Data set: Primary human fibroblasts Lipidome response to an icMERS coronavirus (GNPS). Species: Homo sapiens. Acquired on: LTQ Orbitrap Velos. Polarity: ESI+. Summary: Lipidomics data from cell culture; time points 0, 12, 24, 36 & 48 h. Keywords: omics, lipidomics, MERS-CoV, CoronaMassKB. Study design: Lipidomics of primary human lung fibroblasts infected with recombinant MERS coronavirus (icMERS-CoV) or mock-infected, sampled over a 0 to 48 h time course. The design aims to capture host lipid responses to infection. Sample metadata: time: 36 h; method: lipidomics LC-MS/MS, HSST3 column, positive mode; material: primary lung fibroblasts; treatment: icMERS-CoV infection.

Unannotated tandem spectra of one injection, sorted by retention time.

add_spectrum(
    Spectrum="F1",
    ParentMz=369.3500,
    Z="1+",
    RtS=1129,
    mz=[197.1658, 209.0858, 243.0743, 281.1878, 295.1865, 309.2823, 311.1648, 313.3128, 323.2906, 327.1764, 333.3322, 341.4100, 351.2795, 352.2645],
    I=[14.5, 8.2, 8.5, 14.9, 9.9, 50.6, 13.9, 20.7, 11.5, 42.0, 17.1, 8.7, 100.0, 32.7]
)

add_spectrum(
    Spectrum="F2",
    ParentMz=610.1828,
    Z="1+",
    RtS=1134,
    mz=[149.0444, 167.0550, 221.0835, 225.0421, 239.0941, 266.9980, 281.0504, 285.0089, 299.0609, 344.9753, 355.0688, 400.9836, 415.0352, 418.9940],
    I=[16.6, 5.2, 24.3, 2.5, 16.1, 2.9, 12.3, 26.8, 20.9, 5.0, 100.0, 9.1, 9.2, 7.6]
)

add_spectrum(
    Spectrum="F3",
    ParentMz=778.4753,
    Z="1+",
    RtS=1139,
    mz=[156.9985, 229.1019, 271.0208, 385.0591, 403.3528, 457.3791, 499.3618, 511.4967, 613.1335, 687.4990, 728.8038, 729.5325, 760.5857, 761.7043],
    I=[69.7, 14.0, 100.0, 16.9, 5.6, 8.2, 6.7, 5.7, 6.8, 12.0, 12.8, 85.9, 11.7, 20.5]
)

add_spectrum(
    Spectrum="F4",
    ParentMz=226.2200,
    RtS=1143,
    mz=[72.0929, 86.1147, 100.0793, 122.0768, 141.1483, 150.0952, 166.1295, 167.1289, 168.0645, 180.2323, 184.1338, 193.1495, 208.2380, 209.2374],
    I=[6.0, 22.1, 19.8, 3.7, 17.8, 29.0, 35.9, 100.0, 11.8, 7.6, 4.9, 4.7, 43.9, 19.2]
)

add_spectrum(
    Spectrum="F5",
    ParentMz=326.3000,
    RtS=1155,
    mz=[183.0811, 267.2867, 298.3125, 308.2544, 309.2759],
    I=[3.6, 3.8, 100.0, 11.1, 21.9]
)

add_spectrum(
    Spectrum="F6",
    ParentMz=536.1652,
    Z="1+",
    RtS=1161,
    mz=[104.1068, 149.0444, 167.0549, 221.0835, 223.0628, 225.0419, 239.0938, 281.0503, 299.0609, 326.9642, 341.0165, 344.9751, 359.0276, 415.0351],
    I=[3.1, 49.0, 15.9, 10.1, 9.0, 3.7, 6.6, 57.6, 100.0, 4.2, 7.7, 21.2, 16.7, 45.5]
)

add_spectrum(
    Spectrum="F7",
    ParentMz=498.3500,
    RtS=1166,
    mz=[104.0845, 184.0689, 185.0584, 186.0142, 441.2768, 442.2755, 443.3109, 478.4815, 479.4492, 480.4183, 481.4149],
    I=[3.7, 14.6, 6.2, 5.4, 16.8, 37.2, 3.8, 3.0, 5.8, 100.0, 8.5]
)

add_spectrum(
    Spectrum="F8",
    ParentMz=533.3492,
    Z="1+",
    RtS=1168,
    mz=[392.4127, 403.2056, 420.2948, 421.3553, 458.2854, 473.4843, 475.3913, 488.8834, 489.5087, 501.2418, 514.5221, 515.4330, 516.4075, 525.0749],
    I=[15.3, 12.2, 8.1, 11.3, 8.1, 20.0, 22.6, 12.9, 10.1, 12.5, 18.6, 100.0, 54.7, 13.9]
)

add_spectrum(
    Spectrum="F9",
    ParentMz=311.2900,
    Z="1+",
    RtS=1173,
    mz=[109.1461, 123.0963, 137.0756, 151.0933, 165.1488, 191.1543, 205.2108, 212.2496, 227.2618, 233.1714, 251.2238, 255.2611, 275.2587, 293.2426],
    I=[25.0, 23.2, 19.3, 88.4, 37.9, 25.0, 17.8, 12.2, 11.8, 20.8, 11.6, 11.4, 85.2, 100.0]
)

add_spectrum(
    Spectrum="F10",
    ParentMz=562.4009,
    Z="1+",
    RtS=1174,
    mz=[430.2827, 431.3816, 432.4615, 450.3880, 502.4963, 503.3412, 504.4560, 506.2998, 518.4829, 526.4611, 527.5071, 530.4717, 544.4406, 545.4772],
    I=[11.0, 11.8, 12.7, 17.3, 24.1, 27.2, 17.7, 12.0, 11.9, 15.5, 22.4, 22.7, 100.0, 67.6]
)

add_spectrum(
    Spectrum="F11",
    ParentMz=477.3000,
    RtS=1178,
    mz=[364.2560, 365.2341, 415.2788, 416.3537, 419.3868, 420.3535, 421.3097, 421.9219, 459.4134, 460.3480],
    I=[5.2, 7.9, 2.3, 2.4, 8.7, 32.1, 100.0, 4.7, 10.3, 3.6]
)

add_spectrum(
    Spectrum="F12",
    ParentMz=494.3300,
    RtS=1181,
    mz=[346.4153, 406.4315, 421.4052, 431.4839, 432.4677, 434.3246, 435.3311, 436.3639, 450.4560, 458.3795, 459.4801, 462.4196, 476.4599, 477.3378],
    I=[3.2, 3.2, 3.7, 3.1, 3.7, 2.5, 5.0, 5.7, 3.6, 5.3, 7.5, 3.1, 51.3, 100.0]
)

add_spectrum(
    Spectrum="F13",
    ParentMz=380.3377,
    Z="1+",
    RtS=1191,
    mz=[306.3300, 320.3045, 324.2550, 344.4184, 362.3795, 363.3539, 364.1818],
    I=[2.2, 3.2, 2.2, 3.9, 46.2, 100.0, 2.6]
)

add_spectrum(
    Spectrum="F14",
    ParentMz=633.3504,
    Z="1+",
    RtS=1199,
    mz=[100.0755, 123.1165, 136.0519, 159.0645, 176.0911, 202.1065, 216.1222, 218.1296, 242.1377, 383.2526, 419.2294, 570.3487, 597.3724, 633.3491],
    I=[4.8, 24.6, 21.5, 4.7, 4.5, 4.2, 100.0, 5.3, 3.8, 14.2, 63.9, 7.6, 7.4, 70.3]
)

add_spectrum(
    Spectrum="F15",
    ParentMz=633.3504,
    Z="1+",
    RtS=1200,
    mz=[216.0674, 298.1964, 383.2447, 419.2408, 501.4726, 567.4985, 570.4261, 597.4470, 598.0688, 615.6550],
    I=[21.0, 2.7, 6.3, 49.2, 3.4, 6.1, 3.9, 100.0, 5.6, 4.2]
)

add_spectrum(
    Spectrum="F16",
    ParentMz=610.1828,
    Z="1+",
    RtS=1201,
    mz=[149.0444, 167.0549, 184.0725, 221.0835, 239.0941, 266.9982, 281.0504, 285.0089, 299.0609, 344.9758, 355.0688, 400.9836, 415.0353, 418.9942],
    I=[15.9, 4.5, 2.9, 25.0, 16.8, 2.7, 12.9, 27.9, 21.3, 4.3, 100.0, 9.9, 9.9, 7.9]
)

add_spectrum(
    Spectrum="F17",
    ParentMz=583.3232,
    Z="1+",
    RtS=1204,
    mz=[116.1061, 123.1161, 133.0857, 155.0093, 181.0802, 200.1646, 255.2300, 297.1227, 313.1179, 341.3071, 353.1853, 437.2039, 498.2558, 527.1936],
    I=[36.1, 34.4, 31.0, 55.7, 28.6, 37.6, 49.6, 65.1, 70.2, 35.3, 39.7, 49.5, 67.1, 100.0]
)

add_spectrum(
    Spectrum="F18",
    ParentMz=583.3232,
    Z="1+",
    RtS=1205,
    mz=[341.3508, 495.3705, 498.4218, 509.5336, 522.5762, 523.3831, 525.4182, 527.4291, 547.4244, 551.4025, 564.7272, 565.4428, 566.5161, 571.9455],
    I=[29.0, 2.8, 3.6, 3.1, 2.8, 5.4, 3.9, 3.8, 3.3, 3.9, 10.4, 100.0, 7.3, 2.7]
)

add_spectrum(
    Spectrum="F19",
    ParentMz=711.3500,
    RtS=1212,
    mz=[103.0390, 106.8954, 133.0859, 140.1429, 184.0721, 255.2309, 256.2316, 281.2413, 283.2621, 369.1757, 443.2407, 597.2333, 653.2979, 678.4050],
    I=[3.8, 3.8, 6.8, 5.5, 6.8, 28.3, 5.3, 4.1, 8.4, 5.7, 5.7, 9.3, 100.0, 34.1]
)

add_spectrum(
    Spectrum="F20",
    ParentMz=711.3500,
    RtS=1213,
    mz=[255.2134, 566.6171, 598.6235, 599.5945, 647.4840, 651.4856, 653.3774, 654.3888, 678.5746, 692.8409, 693.5707, 694.6093, 702.4980, 703.1248],
    I=[2.5, 3.4, 2.9, 2.8, 2.5, 3.2, 100.0, 3.7, 11.5, 3.0, 11.3, 5.1, 5.2, 4.9]
)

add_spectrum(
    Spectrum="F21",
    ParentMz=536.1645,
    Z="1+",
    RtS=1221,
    mz=[149.0444, 167.0549, 221.0836, 223.0628, 225.0421, 239.0936, 281.0504, 299.0609, 326.9645, 341.0170, 344.9752, 355.0693, 359.0276, 415.0353],
    I=[48.6, 17.0, 9.9, 9.8, 3.9, 6.6, 58.9, 100.0, 4.9, 8.3, 21.3, 2.7, 16.5, 45.7]
)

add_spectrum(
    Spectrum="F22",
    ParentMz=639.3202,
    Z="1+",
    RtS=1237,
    mz=[369.2323, 433.2098, 583.3270, 611.4070, 612.3670, 621.4329],
    I=[10.2, 4.0, 19.3, 100.0, 3.1, 5.1]
)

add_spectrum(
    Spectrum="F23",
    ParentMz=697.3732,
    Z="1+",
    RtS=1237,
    mz=[103.0388, 255.2312, 256.2343, 269.2462, 270.2499, 283.2639, 313.1169, 369.1816, 377.0912, 433.1515, 577.5153, 583.2562, 611.3243, 639.3189],
    I=[10.8, 19.3, 13.8, 3.9, 3.3, 3.8, 3.4, 35.8, 4.3, 9.1, 5.0, 19.0, 62.5, 100.0]
)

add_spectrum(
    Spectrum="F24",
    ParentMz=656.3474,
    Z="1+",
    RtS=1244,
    mz=[215.0820, 463.3495, 479.4442, 512.8829, 543.6636, 581.4857, 595.5576, 596.5363, 600.4540, 605.5312, 607.3172, 624.5208, 638.5383, 639.4753],
    I=[8.2, 9.6, 4.7, 7.8, 4.4, 9.9, 4.4, 8.8, 22.1, 4.9, 8.9, 5.3, 32.9, 100.0]
)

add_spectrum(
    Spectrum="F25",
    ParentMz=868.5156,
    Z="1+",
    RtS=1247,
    mz=[202.1086, 216.0661, 298.2282, 324.2441, 371.2499, 453.3644, 499.3661, 571.4277, 581.4650, 654.5071, 693.5844, 699.6136, 736.6527, 821.6392],
    I=[6.1, 33.8, 24.9, 9.4, 100.0, 60.8, 53.4, 13.8, 41.7, 76.6, 6.9, 9.6, 15.3, 32.5]
)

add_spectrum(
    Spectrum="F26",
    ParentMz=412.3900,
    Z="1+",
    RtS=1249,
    mz=[269.1727, 348.4148, 352.3804, 353.4208, 354.4313, 366.3706, 367.3912, 370.3640, 376.4449, 377.4387, 380.4107, 394.3695, 395.4317, 412.3889],
    I=[7.8, 44.3, 14.3, 6.0, 6.2, 10.7, 8.8, 11.3, 7.2, 12.2, 8.2, 97.0, 100.0, 34.2]
)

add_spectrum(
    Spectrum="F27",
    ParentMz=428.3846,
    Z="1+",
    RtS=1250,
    mz=[185.1589, 209.0287, 269.2364, 270.2709, 285.2386, 298.3659, 319.0286, 341.1256, 368.3499, 383.4580, 393.3724, 410.4242, 411.3469, 412.1311],
    I=[13.5, 13.8, 13.8, 19.5, 8.1, 7.0, 100.0, 38.0, 7.7, 14.9, 8.2, 38.1, 46.6, 7.4]
)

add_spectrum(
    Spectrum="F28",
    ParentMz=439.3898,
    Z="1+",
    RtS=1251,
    mz=[149.1284, 239.1986, 317.3908, 325.2272, 351.4205, 365.2195, 377.1856, 379.3788, 381.3835, 383.3692, 403.4749, 407.4120, 421.4523, 422.4479],
    I=[4.8, 4.2, 7.9, 4.3, 12.2, 7.7, 3.8, 26.7, 9.8, 17.4, 10.5, 8.3, 100.0, 75.0]
)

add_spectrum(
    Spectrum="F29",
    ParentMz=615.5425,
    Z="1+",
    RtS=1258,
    mz=[140.1007, 364.3311, 460.5296, 461.5328, 476.4865, 477.4962, 502.5615, 503.5339, 504.5155, 599.5840],
    I=[2.3, 3.5, 5.8, 4.4, 30.5, 21.3, 7.5, 100.0, 67.6, 2.2]
)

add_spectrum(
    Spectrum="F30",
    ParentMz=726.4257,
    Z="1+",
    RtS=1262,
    mz=[621.4541, 627.8199, 628.7144, 639.4549, 640.4248, 641.4887, 650.4233, 665.5648, 668.6794, 691.6135, 694.5015, 708.0947, 708.8340, 709.6627],
    I=[4.7, 8.9, 8.7, 100.0, 7.0, 5.2, 4.6, 6.3, 8.6, 7.1, 5.7, 9.3, 27.1, 22.8]
)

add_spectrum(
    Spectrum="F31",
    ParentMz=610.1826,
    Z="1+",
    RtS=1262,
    mz=[149.0444, 167.0550, 221.0835, 239.0940, 266.9982, 281.0504, 285.0089, 299.0608, 344.9753, 355.0688, 400.9835, 415.0353, 418.9943, 526.3629],
    I=[14.8, 5.0, 24.4, 16.1, 3.1, 12.0, 28.2, 21.0, 4.9, 100.0, 10.1, 9.7, 7.0, 3.8]
)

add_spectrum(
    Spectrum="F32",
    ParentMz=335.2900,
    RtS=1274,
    mz=[109.1296, 123.1405, 137.1689, 151.1591, 165.1104, 179.1618, 193.2252, 235.2240, 237.2564, 251.2613, 265.2469, 279.2689, 299.2588, 317.3282],
    I=[7.1, 9.0, 6.6, 6.8, 6.8, 10.2, 6.9, 8.6, 7.0, 9.4, 8.7, 7.5, 21.9, 100.0]
)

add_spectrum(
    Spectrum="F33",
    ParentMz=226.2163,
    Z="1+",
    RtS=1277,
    mz=[72.0678, 136.1504, 141.1821, 150.1633, 166.0934, 167.1400, 168.0351, 169.2065, 180.2231, 184.1805, 191.0555, 208.1945, 209.1867, 210.1844],
    I=[3.8, 3.3, 11.4, 28.0, 52.1, 100.0, 8.1, 5.0, 5.2, 5.3, 4.6, 65.6, 20.7, 4.1]
)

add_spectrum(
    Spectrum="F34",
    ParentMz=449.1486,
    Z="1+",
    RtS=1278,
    mz=[255.3017, 337.3341, 361.4117, 389.2405, 391.4599, 393.1526, 394.0641, 403.4239, 413.4240, 417.5001, 431.4438, 432.3743, 433.2259],
    I=[4.7, 2.9, 2.4, 2.8, 6.2, 100.0, 2.5, 4.8, 7.3, 3.6, 47.6, 3.0, 6.0]
)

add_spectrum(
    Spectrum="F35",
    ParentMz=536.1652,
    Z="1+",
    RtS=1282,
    mz=[149.0444, 167.0549, 221.0835, 223.0627, 225.0422, 239.0938, 281.0503, 281.2461, 299.0609, 326.9646, 341.0168, 344.9750, 359.0274, 415.0353],
    I=[47.4, 16.0, 9.8, 10.0, 3.4, 6.3, 56.2, 7.0, 100.0, 4.1, 7.5, 20.4, 16.5, 44.2]
)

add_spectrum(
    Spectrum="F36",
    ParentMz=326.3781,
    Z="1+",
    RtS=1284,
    mz=[268.2996, 284.2943, 298.3098, 326.3771],
    I=[1.1, 1.3, 50.7, 100.0]
)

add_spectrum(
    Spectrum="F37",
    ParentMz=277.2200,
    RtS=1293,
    mz=[111.1276, 135.0241, 137.0881, 146.1478, 149.0345, 151.1203, 161.0799, 163.0486, 165.1732, 175.1303, 193.1859, 203.1636, 219.1925, 259.2099],
    I=[12.3, 22.6, 12.3, 17.4, 17.7, 16.5, 20.4, 14.0, 29.5, 16.4, 11.6, 100.0, 10.5, 94.2]
)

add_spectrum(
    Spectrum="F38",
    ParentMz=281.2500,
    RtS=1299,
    mz=[137.1234, 151.1501, 165.1710, 169.1325, 183.1389, 197.2000, 207.2087, 211.1697, 225.2215, 235.2419, 245.2715, 246.2730, 263.2471, 264.2756],
    I=[8.2, 9.7, 10.2, 8.4, 9.1, 12.5, 17.4, 8.1, 7.8, 49.0, 16.5, 16.5, 100.0, 40.8]
)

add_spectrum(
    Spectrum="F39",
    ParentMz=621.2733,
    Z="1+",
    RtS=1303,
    mz=[133.0856, 309.2781, 377.0544, 433.1164, 509.1474, 565.2095, 621.2717],
    I=[2.6, 8.6, 5.9, 10.1, 15.1, 95.6, 100.0]
)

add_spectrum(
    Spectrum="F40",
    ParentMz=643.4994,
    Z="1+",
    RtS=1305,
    mz=[133.0853, 309.2776, 377.2522, 378.2597, 445.3144, 458.3219, 475.3126, 489.3766, 501.3762, 531.3741, 557.4390, 571.4544, 643.4988],
    I=[1.2, 5.0, 3.9, 1.5, 25.3, 0.9, 4.0, 9.4, 2.7, 46.8, 12.7, 1.1, 100.0]
)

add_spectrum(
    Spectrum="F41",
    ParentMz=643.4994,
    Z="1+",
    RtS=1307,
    mz=[309.2950, 378.2983, 445.3234, 475.4430, 489.5272, 501.4147, 531.4399, 532.3107, 557.4930, 625.5680, 634.8313],
    I=[3.1, 4.6, 14.2, 4.7, 4.1, 4.0, 100.0, 2.8, 17.8, 2.5, 3.7]
)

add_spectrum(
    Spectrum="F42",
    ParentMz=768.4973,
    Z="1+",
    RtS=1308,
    mz=[198.2068, 324.3141, 371.2676, 399.3623, 406.3381, 453.3470, 481.4427, 571.4189, 599.6037, 693.5205, 721.6498, 736.5631, 750.6167, 751.6886],
    I=[7.5, 8.7, 41.3, 39.6, 8.9, 76.3, 87.5, 53.6, 18.7, 24.1, 100.0, 7.4, 11.0, 12.9]
)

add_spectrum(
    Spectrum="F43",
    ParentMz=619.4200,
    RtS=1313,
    mz=[227.1824, 309.3142, 310.3042, 469.9718, 507.4879, 559.4123, 561.4911, 581.4782, 601.6409, 602.6059, 611.0753],
    I=[4.3, 54.2, 4.2, 3.3, 3.3, 2.2, 2.6, 7.3, 6.5, 3.7, 100.0]
)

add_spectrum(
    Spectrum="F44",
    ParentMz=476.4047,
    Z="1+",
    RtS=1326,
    mz=[209.1785, 363.3585, 364.3731, 365.3265, 403.3818, 415.3884, 420.3275, 433.3464, 441.3633, 457.5480, 458.5265, 459.4071, 460.4803, 467.9889],
    I=[4.2, 5.4, 100.0, 9.4, 8.1, 2.9, 10.1, 4.9, 4.1, 3.3, 18.2, 38.4, 2.4, 7.8]
)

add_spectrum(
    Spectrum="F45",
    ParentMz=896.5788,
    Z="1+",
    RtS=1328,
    mz=[298.2562, 399.4634, 406.4210, 481.4998, 499.4283, 581.4706, 582.3671, 663.7402, 682.6520, 699.5691, 764.6627, 821.7073, 864.7161, 878.6387],
    I=[38.1, 10.6, 5.7, 64.4, 11.2, 100.0, 6.6, 7.6, 17.0, 50.3, 92.5, 19.7, 6.2, 6.5]
)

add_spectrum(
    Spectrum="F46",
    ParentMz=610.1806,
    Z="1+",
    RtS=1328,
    mz=[149.0444, 167.0549, 221.0835, 225.0423, 239.0940, 266.9981, 281.0503, 285.0088, 299.0608, 344.9753, 355.0686, 400.9833, 415.0354, 418.9940],
    I=[44.2, 14.0, 47.9, 7.5, 30.0, 10.5, 24.3, 100.0, 48.2, 17.6, 74.9, 24.8, 5.3, 18.0]
)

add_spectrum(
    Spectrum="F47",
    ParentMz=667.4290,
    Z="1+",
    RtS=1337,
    mz=[407.2971, 517.5371, 547.3571, 579.4125, 607.4420, 609.5436, 623.2266, 631.2123, 632.5270, 639.4058, 649.5652, 650.6437, 655.4733, 659.1675],
    I=[14.7, 15.6, 22.4, 18.7, 20.8, 72.8, 22.4, 16.8, 26.3, 19.0, 100.0, 66.7, 14.9, 16.8]
)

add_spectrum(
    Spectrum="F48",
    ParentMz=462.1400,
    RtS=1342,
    mz=[355.7854, 361.3005, 373.3717, 374.3763, 377.3361, 401.3968, 405.3398, 417.4148, 418.3800, 419.4212, 427.4494, 443.4795, 444.4867, 445.2571],
    I=[4.0, 2.3, 10.9, 2.9, 3.3, 6.2, 2.6, 3.0, 5.3, 7.4, 3.6, 20.9, 33.4, 100.0]
)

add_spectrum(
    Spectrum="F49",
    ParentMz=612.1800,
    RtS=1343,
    mz=[149.0444, 221.0834, 223.0797, 239.0940, 281.0505, 285.0088, 287.0057, 299.0607, 301.0575, 355.0686, 356.0692, 357.0664, 369.1808, 417.0331],
    I=[13.0, 19.5, 7.9, 13.7, 8.3, 9.1, 7.9, 12.5, 10.6, 60.2, 35.3, 100.0, 15.5, 12.5]
)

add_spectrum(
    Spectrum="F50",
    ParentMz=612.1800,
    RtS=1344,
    mz=[221.0642, 281.1352, 283.1248, 355.1006, 356.1145, 357.1124, 369.2086, 373.1358, 555.4049, 556.3945, 579.2096, 593.6692, 594.6168, 595.4603],
    I=[5.7, 6.6, 4.7, 50.2, 37.5, 100.0, 19.8, 6.4, 16.7, 6.7, 8.2, 4.5, 11.4, 14.1]
)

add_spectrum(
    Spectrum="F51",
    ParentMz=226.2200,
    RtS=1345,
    mz=[127.0480, 136.1394, 141.1764, 152.1280, 154.1070, 156.1176, 166.0854, 167.1192, 168.1146, 180.2077, 184.1348, 198.1403, 208.1701, 209.1609],
    I=[5.0, 5.3, 12.0, 4.3, 3.0, 3.7, 50.8, 100.0, 8.6, 4.8, 7.0, 5.6, 40.5, 28.3]
)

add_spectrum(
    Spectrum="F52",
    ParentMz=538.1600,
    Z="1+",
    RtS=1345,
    mz=[149.0445, 151.0413, 167.0550, 184.0727, 281.0504, 282.0510, 283.0479, 299.0611, 300.0613, 301.0582, 344.9750, 346.9732, 361.0257, 417.0334],
    I=[88.1, 28.5, 30.3, 19.7, 52.4, 19.3, 47.8, 81.9, 38.1, 100.0, 16.8, 42.4, 15.9, 33.9]
)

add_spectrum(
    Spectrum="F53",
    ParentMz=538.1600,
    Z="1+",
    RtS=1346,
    mz=[281.1802, 282.1457, 283.0468, 504.5789, 505.2137, 519.5176, 520.6080, 521.2310],
    I=[8.0, 4.0, 11.7, 3.5, 35.7, 8.1, 12.5, 100.0]
)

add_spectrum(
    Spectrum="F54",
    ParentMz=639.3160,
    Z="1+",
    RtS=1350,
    mz=[369.2690, 433.2417, 583.3645, 611.4310, 612.1329, 621.4887],
    I=[11.3, 3.2, 27.7, 100.0, 4.3, 5.2]
)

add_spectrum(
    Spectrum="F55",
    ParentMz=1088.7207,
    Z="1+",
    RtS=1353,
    mz=[99.0438, 111.0436, 133.0854, 155.0698, 171.1372, 199.1684, 227.1995, 309.2776],
    I=[3.9, 4.7, 12.8, 4.7, 49.8, 5.7, 52.8, 100.0]
)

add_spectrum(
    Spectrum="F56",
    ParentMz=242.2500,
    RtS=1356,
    mz=[84.1065, 113.0095, 123.1056, 149.9854, 161.1667, 182.2213, 196.1967, 197.1930, 200.2048, 206.2490, 208.2547, 214.1112, 224.2509, 225.2334],
    I=[5.9, 7.9, 6.8, 8.9, 7.1, 18.8, 37.2, 12.2, 19.0, 10.3, 7.1, 6.5, 100.0, 30.8]
)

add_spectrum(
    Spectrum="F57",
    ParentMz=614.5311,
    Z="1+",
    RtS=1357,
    mz=[140.0670, 357.1313, 358.1053, 363.2727, 415.3190, 460.5003, 475.4688, 501.5262, 502.4868, 503.4601, 596.4171, 597.5150, 599.5872],
    I=[2.9, 2.9, 2.0, 2.1, 3.3, 9.3, 28.0, 8.2, 100.0, 5.9, 2.8, 6.9, 2.3]
)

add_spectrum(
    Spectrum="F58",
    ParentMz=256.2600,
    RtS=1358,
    mz=[128.0415, 187.0595, 196.1726, 197.0673, 203.2298, 210.1702, 212.2713, 214.2318, 221.2263, 228.2450, 238.1677, 239.1022, 247.1746, 256.2568],
    I=[2.3, 2.8, 16.0, 3.9, 2.5, 10.5, 2.3, 7.2, 7.0, 4.4, 56.4, 26.5, 4.1, 100.0]
)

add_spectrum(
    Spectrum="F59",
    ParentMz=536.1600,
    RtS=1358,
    mz=[104.1067, 149.0443, 167.0548, 184.0726, 221.0833, 223.0627, 239.0936, 281.0501, 299.0607, 341.0165, 344.9749, 359.0270, 415.0350, 503.1054],
    I=[4.3, 40.7, 13.1, 7.7, 9.5, 9.8, 5.5, 56.4, 100.0, 7.6, 12.5, 16.2, 54.0, 9.5]
)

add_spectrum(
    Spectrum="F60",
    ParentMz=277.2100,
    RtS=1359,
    mz=[111.1387, 135.0947, 137.1441, 146.1068, 149.1520, 151.1326, 163.2047, 165.1228, 175.0577, 193.2398, 203.2052, 221.2313, 235.2895, 259.2021],
    I=[10.2, 13.3, 13.1, 34.7, 15.3, 32.6, 16.6, 31.5, 100.0, 8.7, 21.6, 9.3, 10.5, 62.9]
)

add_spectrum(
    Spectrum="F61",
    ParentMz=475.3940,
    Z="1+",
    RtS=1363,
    mz=[209.1104, 321.2719, 363.2827, 364.2551, 403.3985, 419.2605, 457.3777, 460.4037, 466.4911],
    I=[4.6, 25.2, 100.0, 3.3, 8.5, 11.6, 7.6, 21.0, 2.8]
)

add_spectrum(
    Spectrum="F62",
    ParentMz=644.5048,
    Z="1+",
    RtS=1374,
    mz=[138.1273, 140.1066, 156.1378, 213.1479, 377.2526, 378.2597, 403.2681, 445.3145, 446.3175, 489.3770, 490.3841, 532.3829, 558.4427, 644.5070],
    I=[6.5, 39.4, 7.4, 11.2, 30.1, 29.1, 6.4, 15.4, 30.9, 23.7, 39.0, 89.1, 14.6, 100.0]
)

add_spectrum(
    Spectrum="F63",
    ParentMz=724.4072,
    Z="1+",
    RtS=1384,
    mz=[519.4792, 622.4879, 625.5260, 637.4480, 638.5563, 663.9176, 665.6763, 675.4358, 688.7047, 689.6566, 692.6089, 705.4587, 706.5604, 707.6060],
    I=[15.8, 20.1, 14.2, 17.7, 33.2, 12.3, 17.9, 13.6, 12.0, 33.5, 14.0, 24.1, 100.0, 39.2]
)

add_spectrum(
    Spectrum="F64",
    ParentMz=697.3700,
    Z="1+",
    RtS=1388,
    mz=[337.0204, 369.1763, 376.2562, 393.0858, 525.1749, 526.1713, 581.2397, 582.2383, 637.3008, 659.2877],
    I=[3.0, 2.5, 2.6, 8.1, 30.2, 3.0, 100.0, 6.6, 23.6, 14.1]
)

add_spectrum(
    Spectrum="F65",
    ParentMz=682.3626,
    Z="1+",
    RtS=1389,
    mz=[147.1165, 239.0457, 337.0226, 393.0850, 469.1154, 525.1783, 581.2402, 637.3021],
    I=[3.5, 2.9, 16.9, 26.0, 9.2, 50.8, 100.0, 8.5]
)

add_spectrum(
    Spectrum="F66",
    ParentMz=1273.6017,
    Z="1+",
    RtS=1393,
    mz=[525.2289, 581.3154, 637.3506, 638.3063],
    I=[12.3, 31.2, 100.0, 2.3]
)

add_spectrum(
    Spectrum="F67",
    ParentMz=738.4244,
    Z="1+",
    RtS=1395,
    mz=[283.3542, 284.3140, 593.6885, 637.4816, 659.5009, 677.9489, 680.6749, 682.4427, 685.4381, 703.6560, 708.5579, 720.6256, 721.6639, 729.7686],
    I=[35.5, 35.1, 15.0, 67.5, 12.3, 10.3, 11.8, 12.2, 10.1, 14.0, 11.5, 72.4, 100.0, 23.5]
)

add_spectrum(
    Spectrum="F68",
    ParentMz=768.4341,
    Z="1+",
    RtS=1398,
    mz=[447.4580, 627.6665, 637.3632, 638.1342, 650.5612, 653.4435, 664.7758, 668.5565, 708.0894, 724.4987, 733.5984, 750.5397, 751.6445, 760.0092],
    I=[9.4, 16.1, 26.5, 9.7, 10.6, 8.8, 12.9, 20.9, 9.2, 11.4, 36.0, 82.2, 100.0, 9.7]
)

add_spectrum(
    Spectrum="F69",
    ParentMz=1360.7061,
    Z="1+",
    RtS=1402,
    mz=[569.5032, 884.6049, 913.4637, 966.9829, 1033.5543, 1042.6475, 1088.7920, 1126.7975, 1149.9003, 1233.8121, 1271.5781, 1273.3433, 1302.6599, 1353.2067],
    I=[20.0, 20.8, 18.8, 22.9, 30.2, 100.0, 50.5, 31.3, 27.6, 25.2, 22.7, 22.8, 32.3, 26.6]
)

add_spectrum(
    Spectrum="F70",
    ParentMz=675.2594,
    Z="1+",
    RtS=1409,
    mz=[184.2075, 408.3221, 429.4792, 503.4749, 543.6118, 563.6489, 587.5431, 615.5568, 617.5898, 619.4072, 656.7590, 657.5672, 658.4594, 665.9554],
    I=[54.6, 21.3, 14.7, 15.4, 17.3, 18.2, 19.7, 27.6, 23.8, 14.6, 57.7, 100.0, 22.1, 27.2]
)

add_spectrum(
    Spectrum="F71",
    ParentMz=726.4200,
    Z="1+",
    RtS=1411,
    mz=[184.0813, 627.6160, 628.7183, 637.4043, 666.6240, 668.6550, 691.6947, 696.2600, 699.2561, 700.1504, 707.7335, 708.6427, 709.6523, 717.9994],
    I=[12.3, 18.0, 8.6, 100.0, 19.3, 14.6, 15.8, 19.2, 29.2, 11.5, 21.8, 55.0, 31.2, 16.3]
)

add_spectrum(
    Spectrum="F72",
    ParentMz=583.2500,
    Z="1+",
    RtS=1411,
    mz=[239.0460, 337.0228, 338.0262, 339.0280, 393.0852, 394.0885, 395.0906, 469.1160, 470.1194, 471.1215, 525.1786, 526.1821, 527.1845, 583.2474],
    I=[6.0, 26.9, 21.0, 6.3, 30.9, 41.6, 13.6, 7.4, 21.1, 7.5, 14.3, 100.0, 44.3, 70.0]
)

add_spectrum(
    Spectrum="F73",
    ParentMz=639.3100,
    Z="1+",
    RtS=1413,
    mz=[337.0228, 338.0266, 339.0274, 393.0852, 394.0885, 395.0909, 471.1236, 526.1819, 527.1848, 582.2438, 583.2474, 639.3098],
    I=[3.3, 2.3, 2.3, 4.4, 8.2, 7.7, 2.6, 15.3, 30.8, 20.6, 100.0, 17.0]
)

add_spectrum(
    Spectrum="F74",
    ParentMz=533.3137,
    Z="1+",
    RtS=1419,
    mz=[116.1067, 123.0808, 123.1171, 255.1198, 265.1748, 309.2732, 316.9366, 377.3014, 378.3039, 379.3156, 419.2975, 420.3023, 421.3111, 518.4152],
    I=[17.5, 13.8, 8.8, 11.9, 15.6, 14.1, 8.4, 26.7, 29.9, 12.4, 25.0, 100.0, 25.2, 9.8]
)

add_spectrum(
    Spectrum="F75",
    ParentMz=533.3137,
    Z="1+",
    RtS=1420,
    mz=[377.3728, 378.3647, 419.4603, 420.4475, 421.3833, 445.3043, 457.3942, 459.2937, 473.3167, 475.3572, 514.5162, 515.5402, 516.4704, 525.1141],
    I=[9.9, 17.5, 17.1, 72.4, 41.3, 8.9, 12.4, 12.8, 21.5, 33.6, 9.9, 100.0, 24.2, 13.8]
)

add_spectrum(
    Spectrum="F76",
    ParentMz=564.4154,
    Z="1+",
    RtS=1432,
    mz=[424.3678, 480.4440, 481.4147, 508.4176, 509.4108, 546.4725, 547.4160],
    I=[2.6, 100.0, 10.4, 42.8, 5.1, 5.7, 5.9]
)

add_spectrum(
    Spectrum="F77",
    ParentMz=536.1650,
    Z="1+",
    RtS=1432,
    mz=[149.0444, 167.0549, 221.0834, 223.0627, 225.0422, 239.0940, 281.0504, 299.0609, 326.9645, 341.0167, 344.9752, 359.0275, 415.0352, 503.1054],
    I=[49.0, 15.3, 9.9, 10.1, 3.1, 6.7, 57.5, 100.0, 4.2, 7.1, 20.4, 16.7, 42.2, 2.9]
)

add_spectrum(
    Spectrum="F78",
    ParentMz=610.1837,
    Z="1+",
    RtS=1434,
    mz=[149.0443, 167.0549, 221.0833, 239.0939, 266.9979, 281.0502, 285.0086, 292.2010, 299.0606, 344.9750, 355.0685, 376.2583, 400.9833, 418.9938],
    I=[45.6, 14.2, 50.6, 32.0, 9.8, 25.7, 100.0, 19.6, 46.9, 16.8, 99.1, 9.2, 24.4, 17.6]
)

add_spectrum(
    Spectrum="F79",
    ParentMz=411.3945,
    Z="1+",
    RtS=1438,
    mz=[281.2106, 289.2349, 299.3192, 309.2991, 351.2732, 352.1417, 353.3209, 355.2597, 365.2901, 369.1088, 375.3763, 379.3734, 393.2844, 394.4017],
    I=[9.9, 7.8, 7.2, 7.9, 25.3, 8.8, 7.4, 16.4, 16.5, 15.1, 12.5, 11.4, 100.0, 31.9]
)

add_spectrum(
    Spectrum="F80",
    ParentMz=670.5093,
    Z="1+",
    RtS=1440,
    mz=[283.2554, 415.3871, 613.3174, 614.3762, 652.3563, 653.5765, 654.4747],
    I=[33.7, 2.0, 5.0, 29.8, 2.1, 100.0, 2.1]
)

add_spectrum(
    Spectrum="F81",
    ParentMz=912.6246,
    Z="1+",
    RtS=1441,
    mz=[227.1444, 303.2072, 309.2565, 359.2929, 431.3327, 475.3955, 487.3710, 531.4386, 538.1947, 587.5076, 877.7064, 894.7202, 895.7051],
    I=[89.1, 2.5, 23.7, 2.6, 3.1, 2.0, 3.7, 3.9, 3.8, 3.1, 2.3, 7.0, 100.0]
)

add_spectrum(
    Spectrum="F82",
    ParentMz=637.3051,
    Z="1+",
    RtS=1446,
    mz=[337.0230, 393.0854, 469.1158, 525.1790, 581.2406, 637.3029],
    I=[6.9, 15.1, 4.3, 38.9, 100.0, 14.3]
)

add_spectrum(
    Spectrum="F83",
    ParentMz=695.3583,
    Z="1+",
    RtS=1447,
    mz=[102.1275, 104.1077, 106.8899, 133.0851, 138.1291, 184.0726, 261.0063, 311.2930, 355.1646, 411.9442, 469.0804, 525.1613, 635.2870, 649.8446],
    I=[23.0, 4.9, 7.0, 10.9, 5.1, 100.0, 5.2, 35.8, 5.6, 4.8, 5.4, 7.3, 22.2, 5.5]
)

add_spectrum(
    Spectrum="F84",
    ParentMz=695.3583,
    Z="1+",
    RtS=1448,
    mz=[311.3598, 597.5024, 619.3152, 623.6467, 634.5989, 635.4948, 637.4227, 638.5446, 639.4299, 663.4202, 676.7623, 677.6838, 678.6532, 687.1282],
    I=[26.1, 21.0, 12.9, 17.5, 17.3, 49.3, 30.2, 16.4, 13.7, 24.0, 23.4, 76.5, 84.1, 100.0]
)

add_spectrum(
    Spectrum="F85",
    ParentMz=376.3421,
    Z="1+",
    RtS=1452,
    mz=[83.0452, 85.1141, 95.1250, 97.1101, 111.1406, 113.1262, 125.1423, 127.1157, 131.0485, 191.2075, 293.3629, 341.2553, 358.3657, 359.2471],
    I=[11.7, 5.9, 4.4, 4.4, 3.9, 29.3, 4.5, 2.7, 100.0, 5.6, 4.1, 6.0, 19.7, 10.6]
)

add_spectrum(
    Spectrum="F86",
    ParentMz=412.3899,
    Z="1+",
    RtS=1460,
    mz=[255.2365, 269.2372, 273.2579, 283.2428, 287.2361, 301.3191, 325.1076, 353.4028, 355.2940, 357.3680, 367.3763, 377.3352, 395.3210, 396.3880],
    I=[22.6, 24.7, 14.4, 9.1, 10.2, 9.7, 12.1, 22.9, 16.5, 35.4, 32.4, 11.4, 100.0, 23.5]
)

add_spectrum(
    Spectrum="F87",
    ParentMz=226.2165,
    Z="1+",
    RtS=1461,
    mz=[122.0949, 123.0670, 136.1394, 140.1193, 141.1486, 150.1705, 151.1594, 156.1892, 166.1751, 167.1573, 168.2001, 169.1578, 208.1590],
    I=[5.1, 8.0, 2.7, 2.1, 14.4, 23.3, 6.9, 4.4, 46.0, 100.0, 8.8, 3.5, 32.2]
)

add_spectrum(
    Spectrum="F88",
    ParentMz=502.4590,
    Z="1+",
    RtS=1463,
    mz=[140.1298, 251.2283, 363.4059, 389.4078, 390.4253, 391.2927, 484.4886, 485.4279],
    I=[6.2, 3.2, 45.4, 8.4, 100.0, 3.0, 2.2, 6.6]
)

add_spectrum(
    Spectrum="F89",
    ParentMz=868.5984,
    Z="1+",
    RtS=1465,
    mz=[227.1723, 227.9485, 309.3075, 431.3474, 487.4999, 526.3937, 531.5090, 542.4504, 683.7249, 850.6704, 851.7111],
    I=[100.0, 2.1, 14.9, 4.0, 4.4, 2.1, 2.8, 2.5, 3.0, 12.2, 65.3]
)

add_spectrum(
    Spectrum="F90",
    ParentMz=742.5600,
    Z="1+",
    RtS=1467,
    mz=[90.0630, 95.0852, 109.1009, 117.0538, 133.0854, 134.0890, 283.2618, 309.2779, 310.2811, 311.2841],
    I=[2.6, 2.9, 2.3, 2.4, 10.3, 3.3, 9.1, 85.7, 100.0, 59.1]
)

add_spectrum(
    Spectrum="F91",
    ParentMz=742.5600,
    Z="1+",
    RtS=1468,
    mz=[309.3229, 310.3420, 311.3100, 681.1842, 724.6642, 725.6705],
    I=[15.2, 18.3, 10.1, 2.4, 12.7, 100.0]
)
